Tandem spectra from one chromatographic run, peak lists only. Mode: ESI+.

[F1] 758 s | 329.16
ProductMz = 329.16 311.20 310.31 304.92 287.89 285.89 281.90 276.87 268.27 263.99 263.89 258.91 253.90 252.91 240.87 235.90 232.86 231.89 222.87 171.13 163.91 140.10
Abund = 100 11 12 11 11 20 21 12 11 11 80 12 24 13 18 25 12 12 13 11 14 11

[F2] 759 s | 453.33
ProductMz = 453.33 450.30 445.72 405.72 388.78 383.20 364.84 302.82 299.25 284.81 255.09 205.04 195.00 193.16 188.04 187.04 183.18 164.06 156.01 155.00 123.08 114.14
Abund = 100 3 3 2 2 3 2 2 3 5 3 2 3 3 7 77 4 3 2 3 4 5

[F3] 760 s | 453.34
ProductMz = 453.58 453.33 453.25 451.24 413.75 388.38 327.06 285.82 284.81 280.88 270.07 239.24 219.18 198.23 188.04 187.04 184.89 182.89 178.99 157.13 140.98 137.00
Abund = 6 100 5 4 4 7 5 6 5 4 4 5 4 5 11 87 4 4 6 5 4 5

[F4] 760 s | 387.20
ProductMz = 387.20 385.26 385.20 380.15 343.33 340.35 340.28 334.85 321.31 283.16 274.12 260.96 191.11 143.01 96.09 80.95
Abund = 100 53 9 6 14 7 6 6 5 9 6 6 7 7 7 8

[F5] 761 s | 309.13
ProductMz = 309.21 309.13 308.90 307.19 302.98 275.09 270.26 268.31 241.05 239.91 239.11 233.08 192.90 162.99 140.91 140.07 139.99 139.15 137.13 80.95
Abund = 10 100 8 5 10 7 8 8 7 12 10 9 9 7 8 11 7 9 8 9

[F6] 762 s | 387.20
ProductMz = 387.29 387.26 387.20 387.07 385.30 385.26 381.83 367.00 363.54 358.76 343.77 341.19 328.83 322.00 315.91 297.11 235.13 193.99 128.96 117.98
Abund = 6 5 65 11 7 100 7 6 8 9 9 7 12 9 4 8 7 6 6 6

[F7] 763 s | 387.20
ProductMz = 387.29 387.20 385.26 365.80 363.81 361.88 352.29 345.07 342.19 339.35 273.25 239.24 216.92 205.12 197.06 165.04 137.06 131.08 107.94 97.10 90.98 85.10
Abund = 7 100 59 10 6 6 8 13 11 10 10 6 7 7 7 9 11 6 10 6 9 8

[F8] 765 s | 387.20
ProductMz = 387.25 387.20 385.26 384.44 377.72 364.78 363.77 361.82 344.02 341.18 339.35 334.76 301.19 245.05 237.12 221.97 210.02 182.97 152.12 130.08 117.98 90.98
Abund = 10 100 31 8 13 7 9 5 5 8 6 6 6 8 5 5 8 10 10 7 8 11

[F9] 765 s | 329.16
ProductMz = 329.15 288.97 282.91 281.89 263.89 262.90 258.89 247.90 247.88 244.89 241.08 240.87 227.07 223.34 210.88 180.88 160.91 157.31 132.08 116.97 90.98 76.04
Abund = 100 8 9 31 26 19 10 9 8 10 9 9 7 7 13 13 10 15 12 9 18 13

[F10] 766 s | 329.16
ProductMz = 329.20 329.15 281.90 263.89 258.91 255.90 253.91 247.87 245.87 241.87 235.89 235.87 222.87 199.05 195.86 188.12 165.07 132.96 127.08 119.96 83.09 80.95
Abund = 32 100 17 40 11 10 10 16 17 18 19 19 11 9 12 10 9 15 13 11 10 14

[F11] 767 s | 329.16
ProductMz = 329.16 329.12 327.25 327.18 305.67 289.10 284.81 281.91 280.90 265.89 263.89 263.80 262.89 262.84 245.88 244.88 241.87 241.14 176.99 152.04 139.99 124.09
Abund = 100 11 21 16 10 13 10 13 11 10 11 10 11 10 16 11 11 10 15 12 13 11

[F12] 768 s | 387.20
ProductMz = 387.27 387.20 387.06 385.29 385.26 385.18 363.79 349.17 348.20 343.27 341.19 283.15 280.27 254.80 212.06 185.89 184.89 95.09 82.04 81.38 80.95 74.94
Abund = 9 100 5 10 14 6 8 7 5 5 18 5 6 7 10 6 8 8 8 5 7 7

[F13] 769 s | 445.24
ProductMz = 445.33 445.24 443.33 443.22 442.99 441.75 427.78 409.20 399.25 390.17 379.80 374.18 333.82 327.07 275.95 261.15 254.61 239.12 173.02 159.73 107.96 82.95
Abund = 6 100 18 5 5 5 6 6 9 6 6 7 10 7 6 8 7 7 6 9 11 5

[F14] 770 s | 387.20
ProductMz = 387.20 386.98 385.26 384.76 379.83 363.07 341.19 339.34 330.00 302.82 284.81 284.16 283.15 281.98 269.26 248.56 239.11 223.03 220.86 218.87 127.04 126.13
Abund = 100 7 63 7 5 5 10 7 7 6 8 6 8 6 6 7 5 7 5 7 10 6

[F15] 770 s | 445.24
ProductMz = 445.24 445.16 443.40 443.34 443.29 401.25 400.72 318.94 313.27 288.85 287.97 287.16 284.81 257.09 245.23 199.03 158.96 157.01 146.91 137.06 132.06 97.11
Abund = 100 7 6 30 20 6 7 7 9 6 7 8 7 6 12 10 8 6 6 5 5 14

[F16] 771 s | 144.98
ProductMz = 144.98 135.97 133.96 132.96 131.96 128.10 123.96 121.97 116.98 116.96 86.06
Abund = 100 12 3 5 6 6 12 78 4 3 5

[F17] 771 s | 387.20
ProductMz = 387.25 387.20 386.98 385.26 385.17 385.04 352.35 342.77 342.19 341.20 340.34 333.00 300.10 296.19 259.80 241.02 228.02 203.04 170.01 149.02 119.98 82.94
Abund = 9 100 7 48 12 7 10 8 7 10 8 8 11 9 7 7 9 7 7 9 13 7

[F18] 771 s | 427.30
ProductMz = 427.31 427.22 427.19 425.29 425.22 405.22 384.84 379.87 361.83 353.83 345.29 302.79 294.01 285.83 215.01 175.00 171.11 165.09 133.97 125.13 99.12 90.98
Abund = 100 6 5 8 14 12 7 5 6 6 7 5 6 6 8 7 9 6 8 6 11 15

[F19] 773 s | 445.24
ProductMz = 445.32 445.28 445.24 443.33 443.26 429.00 404.97 398.80 341.51 334.82 331.14 328.89 242.85 221.94 208.06 184.99 184.89 149.02 125.14 124.12 123.08 84.09
Abund = 12 22 100 20 22 7 5 6 6 5 6 5 6 6 8 5 16 6 6 6 7 7

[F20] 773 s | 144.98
ProductMz = 144.98 135.97 131.96 123.97 121.97 119.97 117.98 117.96 116.46 103.95
Abund = 53 9 4 4 100 4 14 3 2 4

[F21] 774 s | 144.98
ProductMz = 144.98 135.99 135.97 131.96 123.97 122.96 121.97 119.97 117.98 117.96 117.91 116.97
Abund = 100 5 8 3 9 4 92 4 10 5 4 8

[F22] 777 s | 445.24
ProductMz = 445.24 443.33 443.21 441.98 425.32 403.66 399.24 386.97 383.80 378.82 336.14 333.80 280.82 278.82 242.85 214.92 209.02 137.12 133.10 133.00 107.97 87.04
Abund = 100 30 5 4 5 9 11 4 7 4 6 6 4 6 6 5 4 5 6 7 6 5

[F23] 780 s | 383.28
ProductMz = 383.28 383.22 383.18 383.16 381.05 361.88 343.78 338.34 319.74 317.14 304.27 295.16 277.19 263.01 253.11 226.22 217.05 215.11 184.90 123.12 102.09 99.08
Abund = 100 8 15 6 7 5 5 23 6 5 6 10 9 7 9 14 5 9 7 11 12 8

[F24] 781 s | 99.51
ProductMz = 99.51 97.01 93.00 89.50
Abund = 90 100 12 21

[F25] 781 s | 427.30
ProductMz = 427.30 425.25 407.12 386.17 363.76 357.81 356.82 342.76 324.33 311.83 286.81 242.85 223.06 199.99 184.89 184.12 165.10 156.23 135.97 109.06 95.15 90.97
Abund = 100 5 5 7 5 6 8 5 5 5 5 5 6 5 5 5 7 5 6 5 7 6

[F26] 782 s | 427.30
ProductMz = 427.30 427.26 407.49 403.94 384.74 378.00 355.82 344.78 339.17 336.17 302.99 287.08 285.31 284.33 219.14 165.09 162.91 154.12 142.03 121.03 90.98 84.96
Abund = 100 19 9 8 13 10 12 8 8 9 10 8 10 8 9 11 8 8 14 15 9 10

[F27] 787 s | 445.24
ProductMz = 445.24 445.16 443.32 442.31 429.08 426.32 407.81 402.78 401.24 400.25 399.23 347.96 346.19 341.21 285.23 265.25 223.10 203.02 190.05 189.05 179.03 150.05
Abund = 100 4 22 8 5 6 6 6 8 6 11 5 5 11 8 5 5 5 10 5 5 6

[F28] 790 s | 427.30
ProductMz = 427.30 426.95 425.32 425.21 396.73 379.82 361.78 316.81 296.98 269.12 239.07 205.13 203.13 189.23 183.06 149.05 144.11 137.14 124.96 90.98 86.37 82.39
Abund = 100 16 10 14 11 19 12 10 11 10 9 17 9 12 9 11 11 14 9 11 12 15

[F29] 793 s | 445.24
ProductMz = 445.31 445.24 443.33 443.21 402.00 399.23 369.12 324.81 313.28 306.90 304.98 295.67 278.80 231.01 228.82 225.00 209.91 207.16 200.07 184.89 150.13 90.97
Abund = 11 100 24 8 5 13 4 4 5 4 5 7 3 5 4 4 4 4 4 5 4 5

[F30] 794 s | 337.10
ProductMz = 337.24 337.20 337.16 337.11 337.06 335.22 335.16 321.22 303.73 280.21 267.12 249.18 235.16 205.19 177.01 171.88 165.93 121.10 109.10 107.97 100.06 95.09
Abund = 21 12 12 100 7 26 10 13 10 12 9 9 10 9 10 12 9 10 10 9 13 11

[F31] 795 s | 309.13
ProductMz = 309.13 307.23 291.26 263.98 261.90 235.13 228.87 207.09 125.06 87.04 80.95
Abund = 100 6 17 4 10 6 6 6 9 10 7

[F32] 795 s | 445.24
ProductMz = 445.36 445.32 445.24 443.38 443.33 443.29 443.21 440.35 419.98 409.78 399.20 330.19 315.07 311.25 269.11 193.00 184.89 136.41 133.09 111.08 95.09 82.94
Abund = 9 13 100 7 48 16 10 10 8 8 7 6 8 8 7 7 6 6 8 10 9 11

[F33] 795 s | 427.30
ProductMz = 427.36 427.31 425.28 425.13 425.01 417.25 384.73 382.86 312.82 302.50 243.10 239.23 233.91 186.89 186.08 178.09 150.05 139.02 129.44 128.97 90.97 80.95
Abund = 8 100 19 7 7 9 9 7 8 10 7 13 14 8 9 7 7 10 7 8 9 14

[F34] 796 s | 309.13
ProductMz = 309.13 309.07 308.85 287.98 277.99 249.09 245.01 220.14 184.88 170.11 165.07 83.02 82.95 80.95
Abund = 100 7 9 11 6 8 8 7 7 7 6 8 7 8

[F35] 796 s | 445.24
ProductMz = 445.31 445.24 445.17 443.33 421.31 406.94 399.23 395.14 354.61 278.13 239.12 229.87 223.11 193.02 187.04 183.06 181.16 170.09 154.98 140.04 85.10 80.95
Abund = 9 100 9 17 6 6 17 6 9 6 7 6 7 7 6 8 10 10 9 7 11 9

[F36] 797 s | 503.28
ProductMz = 503.43 503.28 502.99 501.33 501.28 500.37 484.29 458.28 457.28 444.83 444.31 393.22 386.06 338.83 317.21 189.64 178.97 165.00 162.14 157.02 119.79 96.10
Abund = 4 100 4 8 4 4 4 10 9 4 6 4 5 5 4 4 5 4 5 4 5 4

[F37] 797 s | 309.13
ProductMz = 309.28 309.24 309.19 309.13 307.18 302.06 285.11 278.14 241.96 222.89 182.08 161.09 145.01 142.08 140.96 140.90 140.08 82.95 80.94
Abund = 5 6 5 100 15 6 7 5 3 8 7 8 6 7 15 5 7 11 11

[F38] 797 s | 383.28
ProductMz = 383.27 383.21 383.08 382.98 381.26 365.23 363.00 340.83 339.34 338.34 289.06 247.06 217.04 190.89 160.93 160.06 141.13
Abund = 100 15 9 8 6 7 9 8 5 21 6 6 8 10 7 11 12

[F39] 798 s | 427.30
ProductMz = 427.30 427.25 425.29 425.22 425.19 407.41 393.24 389.28 335.21 321.28 301.28 284.83 284.81 247.18 229.04 206.04 197.06 158.99 151.94 148.96 133.09 128.95
Abund = 100 11 11 14 9 8 7 7 6 6 6 8 6 7 7 7 10 9 8 11 7 6

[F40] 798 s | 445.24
ProductMz = 445.31 445.24 443.33 443.19 421.31 405.30 405.09 400.73 399.24 391.19 363.02 351.81 341.19 315.63 313.21 305.13 174.98 157.02 149.07 145.10 119.98 95.09
Abund = 17 100 27 6 6 8 5 5 11 6 5 5 6 6 15 5 6 5 5 7 10 5

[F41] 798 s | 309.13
ProductMz = 309.19 309.13 309.08 307.18 271.29 269.98 261.15 246.01 233.16 203.10 158.83 90.98 82.94 80.95
Abund = 19 100 7 9 10 9 15 5 6 13 12 16 7 30

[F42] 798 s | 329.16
ProductMz = 329.26 329.20 329.16 327.25 327.14 283.14 282.27 281.90 280.91 263.89 262.90 261.84 258.89 248.99 243.83 235.89 214.89 189.15 165.05 159.12 149.07 117.96
Abund = 14 15 100 9 8 8 21 23 16 24 13 8 9 9 10 10 15 14 9 8 18 9

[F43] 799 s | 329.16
ProductMz = 329.16 329.12 329.10 318.93 310.27 283.15 281.90 281.25 263.89 262.89 257.89 256.89 224.85 209.01 204.98 195.87 190.90 188.91 188.05 184.89 132.07 82.95
Abund = 100 10 6 5 6 6 14 4 8 8 7 5 5 4 5 5 5 6 5 7 7 6

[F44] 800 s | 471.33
ProductMz = 471.33 471.24 471.21 469.35 469.32 451.01 432.33 425.99 425.97 421.33 352.78 312.94 306.81 305.13 299.25 286.21 285.18 284.81 242.86 190.86 184.08 115.97
Abund = 100 9 4 6 5 6 7 5 4 6 7 4 4 4 8 4 6 5 5 5 10 6

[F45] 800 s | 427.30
ProductMz = 427.31 427.20 427.08 425.30 422.31 411.13 410.06 409.32 408.27 387.00 385.12 378.79 365.82 360.79 351.70 279.00 247.10 197.55 190.90 175.11 165.09 100.03
Abund = 100 5 5 5 4 12 6 7 4 7 5 7 4 5 9 6 6 6 4 7 6 6

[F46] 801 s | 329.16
ProductMz = 329.25 329.16 314.64 306.92 283.89 282.90 282.84 281.90 265.14 263.88 262.89 258.89 238.90 230.89 197.42 194.88 163.91 158.96 142.10 117.96 91.97 90.97
Abund = 11 100 16 10 15 11 9 9 8 20 17 7 14 13 17 10 7 17 9 11 8 8

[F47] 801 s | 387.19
ProductMz = 387.31 387.26 387.20 387.15 385.25 384.98 361.83 355.23 349.18 344.91 341.19 328.82 326.60 283.14 246.97 243.88 241.08 216.92 191.03 177.06 149.02 101.07
Abund = 4 7 100 7 24 5 3 4 4 4 11 4 5 3 3 3 5 4 6 5 3 6

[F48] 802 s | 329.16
ProductMz = 329.23 329.16 329.12 327.26 286.99 284.81 283.28 283.15 281.90 263.89 263.87 258.88 253.90 241.89 228.89 221.87 193.06 190.00 160.97 141.28 129.07 115.97
Abund = 12 100 17 12 23 18 12 19 19 44 11 19 20 15 13 16 11 12 12 12 16 14

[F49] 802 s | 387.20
ProductMz = 387.31 387.24 387.20 385.29 385.25 385.16 380.77 341.18 338.36 316.95 288.15 261.11 244.07 240.97 219.10 203.03 196.09 181.08 181.02 151.07 148.94 80.95
Abund = 5 6 100 4 51 7 7 11 5 4 5 4 5 10 8 5 4 8 7 5 9 9

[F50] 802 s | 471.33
ProductMz = 471.33 471.26 471.14 469.76 469.33 465.20 440.94 424.34 423.97 395.61 390.21 385.16 297.13 284.81 283.09 266.93 252.04 211.20 190.90 179.93 96.92 80.95
Abund = 100 10 7 5 8 4 5 4 5 6 6 5 8 5 6 5 6 5 5 5 5 5

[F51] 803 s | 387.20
ProductMz = 387.42 387.20 387.13 387.08 385.35 385.30 385.25 385.21 381.51 349.23 346.97 342.77 341.19 339.34 322.31 289.89 288.06 282.82 216.87 112.08 92.91 82.95
Abund = 8 100 7 4 8 26 50 5 8 7 8 4 18 9 10 7 7 7 7 7 6 8

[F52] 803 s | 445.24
ProductMz = 445.41 445.32 445.24 445.19 443.35 400.25 399.28 399.23 384.36 375.73 353.23 308.20 307.88 301.69 274.17 233.23 207.02 191.00 166.05 163.91 140.04 95.08
Abund = 5 5 100 12 18 4 6 6 5 4 6 4 5 7 5 6 5 4 4 5 5 4

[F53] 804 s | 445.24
ProductMz = 445.30 445.24 443.33 443.29 442.93 422.99 418.52 404.00 399.24 376.95 283.24 279.09 221.06 184.89 183.06 180.12 179.18 171.01 161.02 115.97 111.12 85.10
Abund = 10 100 39 12 5 4 7 5 4 6 5 5 4 4 6 5 4 4 5 5 4 4

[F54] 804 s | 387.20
ProductMz = 387.36 387.26 387.20 387.14 385.29 385.26 385.22 385.05 384.70 368.26 341.20 339.35 338.35 317.01 299.97 282.82 271.10 213.01 202.99 198.09 151.07 80.95
Abund = 7 10 100 8 10 30 10 4 6 4 8 4 5 5 5 6 6 5 4 5 5 6

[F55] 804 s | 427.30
ProductMz = 427.53 427.30 427.26 427.23 425.46 425.29 425.21 419.72 408.33 383.83 382.31 379.15 365.20 341.10 294.63 284.84 284.81 266.25 190.90 167.07 115.96 90.98
Abund = 4 100 12 4 4 16 4 4 5 4 5 4 4 4 4 4 4 8 4 6 5 11

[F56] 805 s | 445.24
ProductMz = 445.34 445.24 443.33 400.23 357.18 353.75 341.19 329.10 303.97 283.06 231.14 218.90 216.93 165.10 161.13 133.97 126.14 117.99 101.07 99.12 95.09 82.94
Abund = 8 100 53 9 7 7 10 8 5 9 6 7 5 8 5 5 5 5 6 6 7 5

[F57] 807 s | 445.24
ProductMz = 445.31 445.24 445.16 443.34 443.29 443.21 439.21 438.01 424.29 419.80 399.25 399.20 382.35 358.77 354.23 341.20 241.10 226.95 197.99 107.97 91.06 83.08
Abund = 19 100 8 38 7 4 4 6 4 6 8 5 5 5 4 8 4 4 6 4 8 6

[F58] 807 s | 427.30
ProductMz = 427.31 427.23 425.38 425.28 425.22 385.23 384.93 368.99 320.19 313.28 312.84 279.15 271.98 267.07 263.24 211.08 191.00 184.89 182.05 175.01 116.97 90.98
Abund = 100 6 6 8 7 6 9 9 7 6 7 8 6 9 6 6 7 7 6 11 9 7

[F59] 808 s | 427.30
ProductMz = 427.30 427.25 427.22 427.18 425.37 425.28 425.21 413.19 397.04 379.83 371.33 354.57 354.38 329.20 299.08 255.16 190.90 179.02 163.01 140.90 115.96 82.95
Abund = 100 3 6 2 5 7 2 2 4 3 2 2 2 3 3 2 5 3 6 3 3 2

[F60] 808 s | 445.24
ProductMz = 445.33 445.24 445.19 444.97 443.33 443.23 433.34 429.29 400.23 399.24 398.83 314.88 301.91 279.98 276.15 274.89 268.99 257.04 241.07 226.95 219.03 168.99
Abund = 10 100 8 4 30 8 4 5 5 17 5 4 7 3 7 5 5 4 6 3 4 4

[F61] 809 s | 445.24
ProductMz = 445.32 445.24 443.34 443.30 443.27 442.32 441.43 399.24 397.16 370.82 367.24 342.77 339.18 310.04 279.23 249.08 244.07 230.04 212.02 175.03 143.96 111.11
Abund = 11 100 45 15 6 7 6 12 6 6 9 11 6 10 7 9 6 6 6 8 8 6

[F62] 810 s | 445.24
ProductMz = 445.32 445.24 443.33 443.30 404.95 403.30 401.12 399.23 362.97 357.19 306.16 284.81 284.16 278.82 237.01 216.91 183.06 157.01 150.93 140.97 123.12 117.96
Abund = 20 100 16 8 8 5 7 10 6 5 6 5 6 9 7 5 5 5 5 6 7 7

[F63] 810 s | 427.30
ProductMz = 427.31 427.22 392.99 390.01 381.18 336.33 330.20 315.16 302.86 287.12 279.12 268.82 241.05 216.94 182.09 177.09 174.98 158.96 147.05 141.98 123.11 90.98
Abund = 100 10 5 5 6 4 5 6 5 4 5 5 5 4 5 7 5 6 4 5 4 5

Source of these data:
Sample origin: Mus musculus
Instrument: maXis
Material: feces
Project: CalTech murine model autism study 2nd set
